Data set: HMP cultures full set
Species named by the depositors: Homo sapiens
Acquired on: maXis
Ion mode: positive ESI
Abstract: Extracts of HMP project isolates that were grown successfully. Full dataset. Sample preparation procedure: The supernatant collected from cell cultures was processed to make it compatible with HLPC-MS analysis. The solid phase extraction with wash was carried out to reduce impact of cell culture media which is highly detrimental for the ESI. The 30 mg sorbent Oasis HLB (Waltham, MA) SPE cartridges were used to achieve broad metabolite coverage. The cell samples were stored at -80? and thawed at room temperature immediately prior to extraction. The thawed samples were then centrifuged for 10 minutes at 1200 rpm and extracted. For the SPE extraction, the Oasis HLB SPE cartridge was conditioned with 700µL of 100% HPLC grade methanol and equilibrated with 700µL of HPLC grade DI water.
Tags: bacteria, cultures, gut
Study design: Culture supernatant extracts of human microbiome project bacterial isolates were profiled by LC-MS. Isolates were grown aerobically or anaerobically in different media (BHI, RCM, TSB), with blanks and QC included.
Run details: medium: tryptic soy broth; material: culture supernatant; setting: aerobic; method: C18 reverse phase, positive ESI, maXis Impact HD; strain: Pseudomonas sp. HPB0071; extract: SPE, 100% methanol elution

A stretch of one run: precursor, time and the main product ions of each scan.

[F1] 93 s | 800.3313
136.0719	2
154.0692	2
261.1234	8
280.0971	100
281.1008	4
282.0904	2
283.1047	8
299.0700	5
317.0816	12
335.0920	29
336.0956	5
345.0771	4
363.0882	8
410.1567	46
410.6597	17
411.1602	5
559.1818	2

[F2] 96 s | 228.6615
84.0738	68
85.0770	6
86.0900	33
87.0928	4
101.1022	6
116.0653	100
117.0499	3
117.0693	8
120.0750	2
127.0825	4
129.0969	73
130.0944	4
132.0776	3
138.1244	6
158.0938	3
181.0923	5
183.1458	17
185.1634	4
197.1650	18
200.1753	12
210.1588	5
211.1441	4

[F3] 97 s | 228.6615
84.0736	91
85.0767	7
86.0891	55
87.0908	6
101.0848	5
101.1044	10
116.0658	88
117.0645	7
123.0788	5
127.0783	6
129.0965	100
130.0475	5
132.0806	5
138.1238	6
143.0714	6
158.0948	6
159.0898	8
170.0555	6
183.1486	15
197.1650	19
200.1716	10
210.1599	8

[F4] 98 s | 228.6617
84.0732	93
86.0897	91
101.1124	12
106.0390	12
110.0664	12
112.0691	8
115.0511	14
116.0657	100
118.0571	9
129.0772	8
129.0990	91
130.0576	11
138.1166	9
142.0606	28
143.0701	18
158.0931	53
159.0890	21
163.9354	12
168.0776	21
183.1455	23
211.1430	13
214.0851	13

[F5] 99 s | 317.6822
84.0369	16
84.0737	26
91.0486	9
102.0493	8
119.0443	10
129.0978	55
130.0450	17
136.0714	100
137.0755	8
147.0397	8
147.0729	20
173.1256	7
199.1130	8
227.1019	30
244.1284	66
244.1654	13
245.1323	8
255.1115	9
256.1643	12
286.1649	35
292.1646	22
309.1688	8

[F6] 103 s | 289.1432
84.0392	33
84.0733	20
86.0888	18
101.0675	18
110.0686	14
120.0745	69
129.0977	43
130.0588	78
143.0675	14
157.0953	31
159.0898	87
165.1015	18
167.1151	16
170.0584	34
188.0672	26
206.0990	19
212.1347	24
217.0819	14
234.1460	19
236.1366	13
245.1282	25
257.1445	100

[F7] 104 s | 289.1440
84.0385	32
84.0737	13
98.0531	9
111.0865	7
118.0633	8
120.0764	29
129.0962	16
130.0610	67
133.0249	7
139.0806	9
159.0885	21
170.0578	18
173.0909	10
188.0676	36
199.0651	7
207.1089	10
212.1376	14
217.0895	7
234.1408	17
245.1250	9
248.1365	8
257.1442	100

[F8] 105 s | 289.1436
84.0370	28
84.0719	21
101.0626	12
106.0436	36
111.0578	9
111.0850	13
115.0449	9
120.0767	29
129.0975	18
130.0603	38
139.0790	10
146.0570	13
158.0974	10
159.0885	37
170.0578	17
184.1049	12
188.0678	40
212.1311	12
217.0782	9
217.1357	9
236.1397	10
257.1444	100

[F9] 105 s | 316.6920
84.0736	26
86.0893	8
120.0757	45
129.0974	12
130.0603	8
130.0805	9
136.0708	11
147.1078	11
153.0963	8
159.1102	7
181.0954	13
199.1127	16
217.1315	7
226.1501	6
227.1143	19
233.1623	8
244.1296	6
244.1646	55
245.1673	8
255.1137	14
286.1665	100
300.1712	28

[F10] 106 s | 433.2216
86.0864	2
102.0487	3
110.0630	3
115.0801	2
116.0649	8
120.0766	33
121.0768	3
129.1179	2
130.0919	2
146.0598	2
158.0896	6
175.1181	4
186.0862	4
199.1787	2
223.1071	2
231.1108	6
233.1461	2
239.1360	2
336.2216	2
360.6850	2
416.2039	4
433.2233	100

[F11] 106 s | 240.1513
81.0357	9
86.0893	100
87.0930	15
97.0170	6
97.0528	7
110.0658	59
111.0700	10
116.0677	22
138.0619	7
141.0962	6
149.0679	5
149.0920	6
156.0733	8
166.0602	55
183.1550	7
197.1250	7
209.1651	6
223.1548	16
224.9113	6
234.1223	14
235.1253	15
236.1089	6

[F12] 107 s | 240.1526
84.0356	6
86.0893	100
95.0544	18
107.0429	6
108.0498	8
110.0673	41
116.0686	6
120.0757	14
129.0952	6
138.0596	14
149.0661	6
156.0739	13
166.0594	22
167.0611	15
178.1292	17
190.1398	8
199.1789	8
213.1265	6
223.1560	23
234.1207	19
235.1236	8
237.1266	7

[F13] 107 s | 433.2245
86.0890	2
110.0672	3
116.0647	4
120.0755	24
123.0637	2
129.0967	3
136.0727	3
138.0475	3
139.0815	3
158.0877	8
159.0880	3
170.0791	3
175.1190	7
186.0907	2
230.1382	2
231.1077	5
239.1425	2
336.1877	5
372.2191	2
399.7894	2
416.1805	2
433.2266	100

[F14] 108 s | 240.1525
83.0531	29
86.0887	100
87.0922	13
110.0648	76
117.0664	8
120.0745	9
129.0981	9
133.0723	7
138.0585	8
146.9663	8
156.0748	12
157.1344	8
166.0571	58
176.1061	13
178.1289	18
183.1460	8
190.1387	15
193.1701	8
223.1573	8
234.1275	10
235.1196	18
236.1230	15

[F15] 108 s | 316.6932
84.0740	35
86.0894	12
120.0753	53
125.0646	14
129.0986	27
130.0595	8
130.0816	9
136.0703	8
147.1093	13
153.0970	11
159.1089	7
181.0979	9
199.1134	25
226.1515	9
227.1163	14
244.1643	58
245.1682	7
255.1121	22
277.1636	7
283.1112	7
286.1659	100
300.1706	32

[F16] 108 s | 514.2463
84.0746	5
125.0608	3
130.0461	4
140.0760	4
143.0801	4
144.0613	4
150.0552	4
167.0793	19
174.0488	3
174.1160	3
175.1122	6
175.1329	3
241.0845	4
255.1404	3
256.0849	3
267.0697	3
290.1280	3
296.1362	4
302.1617	3
342.1891	3
458.2243	3
514.2427	100

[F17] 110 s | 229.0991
84.0373	2
104.0457	2
125.0662	23
153.0993	8
181.0945	100
182.0966	9
229.0995	56

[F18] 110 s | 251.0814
82.0606	12
91.0463	15
102.0991	6
110.0648	42
116.0689	15
118.0602	10
120.0757	100
123.0923	6
154.0969	8
156.0732	30
161.0434	10
166.0589	10
185.0401	7
204.1136	7
211.1369	11
219.1473	8
226.1522	7
233.0388	7
235.1182	6
237.0554	6
249.1350	6
251.0786	80

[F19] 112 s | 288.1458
84.0380	69
84.0702	18
86.0894	31
98.0663	17
104.0482	16
106.0447	42
107.0383	16
110.0649	16
111.0684	17
116.0672	100
120.0757	58
143.1137	60
153.0597	21
153.0982	25
156.0772	17
181.0965	26
183.0953	20
199.0731	16
217.1322	18
218.0929	17
234.1893	15
257.0808	30

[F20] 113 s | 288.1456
83.0524	14
84.0725	21
98.0545	30
103.0500	38
106.0457	30
115.0813	26
116.0653	100
117.0717	26
120.0731	58
134.0694	16
138.9972	16
143.1168	37
156.0768	16
156.0886	22
171.0713	25
181.0831	15
204.1366	17
217.1313	36
229.0938	16
245.1320	30
249.1253	15
265.9136	16

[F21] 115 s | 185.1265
84.0388	1
86.0893	43
87.0910	3
97.0599	2
112.1057	6
113.1035	1
114.0867	4
128.0543	2
140.1034	10
157.1313	17
158.1328	2
159.9689	1
161.0445	2
173.0510	2
185.1269	100

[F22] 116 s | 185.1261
86.0897	37
87.0930	3
112.1067	10
114.0858	5
115.0930	1
128.0522	2
140.1028	11
157.1308	15
158.1359	1
170.0496	1
185.1263	100

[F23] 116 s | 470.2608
82.0593	3
84.0751	3
84.9529	3
101.0669	5
120.0749	6
127.0817	3
130.0501	3
139.0811	5
147.0714	8
153.1359	10
181.0895	3
181.1308	28
182.1374	5
209.1284	7
244.1285	100
245.1326	11
263.1075	5
303.0685	3
305.0951	4
343.1950	3
441.1806	3
452.2339	5

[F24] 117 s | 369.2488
86.0890	26
110.0663	3
112.1067	8
114.0816	3
116.0653	2
120.0766	4
140.1040	5
157.1306	8
185.1256	100
186.1292	13
259.0809	3
276.1250	2
303.0623	3
322.0689	2
339.0955	2

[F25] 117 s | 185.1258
86.0892	41
87.0919	1
101.0663	1
112.1066	10
113.0287	1
114.0867	6
128.0521	1
129.0586	1
140.1026	11
141.1060	1
157.1305	16
158.1301	1
185.1258	100

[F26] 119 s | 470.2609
82.0573	3
86.0883	2
127.0371	4
130.0444	8
145.0457	4
147.0713	14
148.0607	2
153.1371	7
163.0566	5
181.1307	35
182.1329	4
199.0850	4
209.1285	11
210.1275	4
227.0841	4
244.1276	100
245.1324	11
259.1112	3
306.1802	3
452.2459	5
453.2582	2
468.2741	2

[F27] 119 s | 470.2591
82.0568	2
110.0649	3
123.0873	4
130.0448	3
147.0715	8
151.0821	6
153.1344	8
163.0540	5
163.1188	5
164.1238	2
181.0939	2
181.1313	40
182.1314	2
199.0880	6
209.1265	9
227.0821	4
227.1076	2
244.1280	100
245.1283	7
259.1119	6
452.2485	5

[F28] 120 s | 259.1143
82.0588	5
86.0892	8
98.0561	9
103.0478	6
107.0333	6
119.0427	7
120.0748	16
121.0752	4
126.0514	5
127.0801	5
147.1089	11
154.0697	6
155.0761	6
170.0641	4
184.1213	5
185.0395	4
186.1160	4
187.0625	5
195.1463	4
230.1112	4
230.1369	5
259.1141	100

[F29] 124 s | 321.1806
84.0384	30
86.0892	45
97.0192	23
110.0682	80
116.0649	26
120.0754	29
129.0941	22
156.0734	80
168.0810	23
173.0905	44
173.1259	31
183.1506	23
202.1185	22
205.1013	26
212.1312	54
235.1177	39
253.1260	70
279.1609	100
280.1728	24
303.1663	59
303.6726	49
312.1740	27

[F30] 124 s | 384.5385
84.0372	19
86.0900	26
101.0651	29
110.0659	77
155.0891	32
169.1313	13
183.1471	27
197.1267	30
199.1053	13
211.1419	18
217.1171	55
235.1186	12
249.0967	12
259.1361	24
266.1245	46
270.8185	19
286.1767	86
296.1605	33
314.1725	19
315.1533	54
363.1783	100
363.6807	30

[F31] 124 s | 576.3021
86.0887	9
110.0661	34
120.0755	26
155.0890	23
207.1209	11
213.1203	11
217.1181	34
226.1175	10
235.1180	19
245.1268	18
249.0968	12
266.1255	33
288.1921	24
314.1713	100
315.1731	13
331.1627	22
363.1778	15
419.7207	28
420.2224	8
428.2166	24
468.2492	13
576.2991	55

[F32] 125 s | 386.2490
84.0376	24
86.0899	19
101.0647	25
110.0663	100
155.0899	44
169.1311	11
183.1472	19
197.1273	21
207.1213	13
217.1165	37
235.1174	14
237.1246	10
249.0980	15
259.1337	25
266.1245	36
270.8169	13
286.1764	58
296.1609	21
314.1703	15
315.1532	36
363.1788	75
363.6800	25

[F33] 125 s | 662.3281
84.0396	11
120.0743	9
133.0542	8
141.0626	8
147.0707	8
171.1100	9
175.1040	9
176.0751	13
221.1032	14
244.0953	9
244.1291	28
249.0959	16
278.1208	28
288.1920	22
306.1226	32
307.1237	10
376.1857	20
391.1487	17
419.2076	23
659.3012	10
660.3242	54
662.3311	100

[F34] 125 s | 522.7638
84.0374	9
84.0743	21
86.0895	100
120.0733	10
129.0979	33
148.0564	36
185.0887	9
235.0901	19
240.1362	13
242.1492	20
257.1592	8
263.1315	9
332.1448	74
333.1477	21
356.1900	16
391.7237	18
405.7232	15
406.2242	9
440.2229	9
472.2348	14
513.7599	11
522.7634	22

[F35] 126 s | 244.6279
84.0380	47
86.0880	100
98.0538	9
110.0672	15
120.0760	65
121.0760	15
125.0723	9
129.0993	19
130.0448	29
130.0831	14
131.0510	9
145.0985	9
147.1083	23
170.0612	19
181.0951	22
196.1180	10
199.1554	13
217.1341	23
226.1543	14
227.1741	12
228.0906	15
231.1298	11

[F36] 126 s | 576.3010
110.0653	35
120.0756	15
155.0895	27
166.0570	8
207.1219	10
217.1168	34
229.1531	8
235.1173	25
245.1273	11
249.0969	12
266.1237	31
314.1708	100
315.1722	15
331.1617	15
363.1776	13
419.7191	28
420.2217	17
428.2140	13
468.2447	13
468.7501	8
573.3136	8
576.2991	58

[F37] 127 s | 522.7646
84.0729	21
86.0895	87
102.0495	13
120.0752	16
129.0971	36
136.0733	13
148.0574	30
170.0536	17
185.0887	25
213.1198	16
235.0939	20
239.1500	14
240.1320	26
242.1476	23
263.1358	38
332.1450	100
356.1866	23
472.2375	13
473.2272	14
513.7527	18
521.2340	27
522.7659	22

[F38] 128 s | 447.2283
84.0365	10
86.0894	41
104.0469	34
110.0659	32
136.0706	13
155.0887	13
181.0928	12
183.1470	46
201.1033	21
211.1435	28
217.1159	16
219.1344	14
229.1001	35
316.1873	76
342.1856	52
363.1784	15
378.8682	26
379.2054	11
405.7240	12
419.7219	52
420.2226	31
447.2288	100

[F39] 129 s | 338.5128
84.0734	30
104.0474	10
110.0656	67
115.0810	5
120.0758	13
129.0975	22
130.0814	11
147.1084	24
184.1061	7
198.1029	6
217.1315	14
226.1266	34
240.1250	21
244.1642	100
245.1306	8
245.1663	14
250.1300	8
266.1594	11
274.1519	14
298.1553	11
312.1522	14
320.1657	8

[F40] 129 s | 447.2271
86.0887	30
104.0463	26
110.0653	22
181.0934	21
183.1450	22
201.1024	21
211.1416	21
217.1179	11
219.1307	12
229.0985	35
247.1114	13
266.1225	12
296.1634	8
316.1848	46
317.1881	10
342.1842	34
366.2052	8
378.8681	25
419.7186	50
420.2218	26
420.7239	11
447.2276	100

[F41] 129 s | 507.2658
84.0734	11
110.0656	38
111.0668	2
120.0761	4
129.0983	10
147.1076	5
155.0875	3
181.0951	5
217.1290	4
226.1539	4
229.0998	3
244.1647	28
266.1598	9
336.1536	3
371.6900	3
377.1930	4
395.2058	2
420.2130	3
434.2089	4
438.7344	3
488.2847	3
507.2659	100

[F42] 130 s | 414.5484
84.0742	13
110.0665	45
120.0770	5
125.0671	5
129.0987	11
130.0830	8
147.1096	10
181.0964	28
226.1302	7
226.1527	5
229.1014	9
240.1282	10
244.1661	33
312.1536	7
338.8505	100
339.1840	32
371.6933	8
372.1941	5
377.1929	5
385.6898	7
391.2375	5
395.2098	5

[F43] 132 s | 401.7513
84.0424	5
84.0785	43
101.1075	5
115.0878	5
129.1051	18
130.0529	13
136.0793	23
147.0812	33
155.1242	6
181.1421	10
182.1380	6
183.1580	8
200.1501	5
227.1151	19
233.1415	8
244.1429	100
245.1452	11
261.1380	12
281.2130	5
282.1985	5
299.2262	27
396.2832	11

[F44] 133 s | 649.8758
84.0448	8
101.0737	8
165.0884	7
217.1346	42
221.1216	15
235.1390	12
257.1296	7
266.1459	10
276.1325	10
285.1264	25
314.1989	100
315.2005	19
349.1918	11
363.2094	10
388.2037	7
413.1990	10
459.2849	6
493.2816	21
493.7808	9
541.8094	11
542.3132	14
649.8747	80

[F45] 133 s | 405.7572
84.0465	7
84.0826	8
86.0995	5
91.0574	12
119.0571	13
120.0887	8
129.1120	21
130.0599	6
136.0864	100
137.0906	7
147.0568	11
147.0892	10
181.1155	11
227.1264	5
239.1765	4
240.1607	4
244.1556	35
245.1573	4
292.1609	4
391.2417	5
397.2424	3
405.7565	5

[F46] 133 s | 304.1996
84.0828	10
86.0991	13
112.0822	5
115.0617	5
117.0660	12
118.0724	6
120.0894	9
129.1118	9
130.0752	22
132.0905	48
133.0943	5
142.0783	10
144.0924	37
159.1058	100
160.1094	14
170.0766	16
188.0898	7
205.1206	4
259.1741	8
287.1694	53
288.1735	16
304.1982	9

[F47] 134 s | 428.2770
84.0488	20
86.1009	17
101.0789	20
104.0612	13
110.0809	54
155.1110	15
166.0815	16
183.1714	14
217.1465	46
252.1141	13
266.1606	16
269.1435	47
296.2007	23
302.1876	13
314.2142	24
324.7011	12
363.2280	13
366.2253	13
380.2246	100
380.7263	33
381.2287	12
397.2198	19

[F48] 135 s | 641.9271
110.0838	14
155.1146	8
166.0846	11
207.1559	8
217.1519	40
235.1558	18
241.1508	7
252.1194	8
266.1681	10
269.1499	38
270.1534	5
314.2221	100
315.2240	15
363.2368	11
380.2323	6
391.2360	7
397.2298	22
485.3190	18
485.8216	11
533.8514	13
534.3553	9
641.9267	72

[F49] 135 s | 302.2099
84.0508	76
84.0871	11
86.1026	10
91.0616	8
98.0709	12
101.0811	9
115.1003	11
120.0935	11
130.0671	76
131.0706	9
136.0939	100
137.0945	12
147.0958	24
169.1576	50
197.1590	96
198.1619	21
215.1607	21
227.1383	35
233.1653	54
244.1673	99
245.1727	15
261.1660	32

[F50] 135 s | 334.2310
84.0868	7
86.1034	80
110.0826	5
118.0996	10
120.0949	10
141.1208	19
142.1412	7
166.1100	5
169.1219	26
173.1540	8
187.1717	56
188.1752	10
215.1726	55
216.1762	8
219.1682	100
220.1702	11
244.2044	7
263.1817	48
264.1863	8
314.2566	6
332.2724	4
334.2301	15

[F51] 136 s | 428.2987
84.0529	18
86.1056	17
101.0836	17
104.0664	15
110.0862	47
155.1184	15
166.0897	18
183.1808	14
217.1572	46
235.1625	13
241.1557	13
252.1259	13
266.1743	14
269.1569	48
296.2171	18
302.2030	11
314.2303	23
324.7179	11
363.2459	12
380.2446	100
380.7440	37
397.2399	19

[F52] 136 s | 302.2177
84.0534	64
84.0900	18
86.1056	21
98.0722	13
101.0840	11
115.1020	12
116.0884	14
119.0665	11
120.0980	14
129.1226	9
130.0708	73
136.0968	75
147.0992	29
169.1626	39
197.1634	90
198.1659	10
215.1691	25
227.1449	35
233.1717	36
244.1743	100
245.1796	12
261.1711	29

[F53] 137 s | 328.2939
86.1078	4
136.1006	5
169.1673	9
185.2018	2
197.1688	14
229.2027	100
230.2061	13
328.2936	26

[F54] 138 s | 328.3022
86.1099	4
136.1041	3
169.1716	9
183.1907	3
195.1562	2
197.1740	14
229.2087	100
230.2110	11
328.3024	24

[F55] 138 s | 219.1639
91.0693	3
113.0565	4
120.1045	100
121.1088	7
128.0829	6
146.1276	16
147.1320	3
148.1073	3
174.1313	8
191.1612	16
219.1640	49

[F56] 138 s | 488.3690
84.0586	9
84.0939	9
86.1102	16
110.0919	19
120.1046	67
129.1285	11
147.1073	27
216.1741	19
217.1834	52
227.1564	9
244.1874	100
245.1869	90
246.1909	11
269.1716	9
278.2155	9
341.2654	72
342.2668	17
406.3288	13
454.3646	33
472.3780	9
485.3547	15
488.3693	88

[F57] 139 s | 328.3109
84.0958	6
86.1123	19
98.0795	4
104.0749	2
110.0942	4
116.0966	3
120.1067	6
136.1073	5
139.1551	3
147.1475	3
169.1755	15
183.1949	6
195.1622	9
197.1779	22
211.1976	9
215.1951	43
216.1975	5
229.2138	100
230.2166	14
231.2305	3
244.2271	5
328.3113	39

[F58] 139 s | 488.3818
86.1126	24
110.0948	24
120.1077	48
147.1110	28
155.1214	16
169.1757	24
197.1801	13
216.1794	17
217.1903	59
244.1929	100
245.1921	78
269.1790	16
316.2709	27
339.3291	21
341.2730	73
342.2751	20
367.3339	17
373.3072	14
454.3763	16
485.3689	22
486.4203	13
488.3832	77

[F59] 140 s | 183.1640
86.1144	11
99.0771	5
112.0929	3
127.1554	33
128.1592	2
138.1313	2
155.1597	100
156.1634	8
183.1637	44

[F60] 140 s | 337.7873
84.0641	8
86.1170	3
115.1178	3
120.1145	3
130.0866	18
136.1144	14
143.1597	75
144.1628	6
147.1193	25
171.1643	18
227.1739	10
233.2024	20
234.2062	2
244.2056	100
245.2099	12
261.2056	13
262.2075	2
268.2501	4

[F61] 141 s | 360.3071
98.0855	2
116.1023	32
120.1142	33
121.1181	2
213.1890	2
217.2013	100
218.2049	14
245.2059	65
246.2097	11
247.1894	6
263.2224	37
264.2258	6
360.3077	31

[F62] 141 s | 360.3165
86.1189	4
116.1054	32
120.1169	31
121.1198	3
213.1939	3
217.2071	100
218.2109	12
245.2119	67
246.2148	10
247.1945	4
263.2294	35
264.2329	4
360.3159	24

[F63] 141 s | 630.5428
84.1017	4
86.1189	3
110.1030	3
120.1169	9
129.1416	18
130.0896	8
147.1226	17
222.1982	4
227.1778	4
240.2158	7
244.2122	64
245.2156	8
314.2805	3
341.2996	3
369.3211	4
387.3369	4
391.3309	7
411.4031	3
627.5885	5
628.5215	3
628.5930	3
630.5421	100
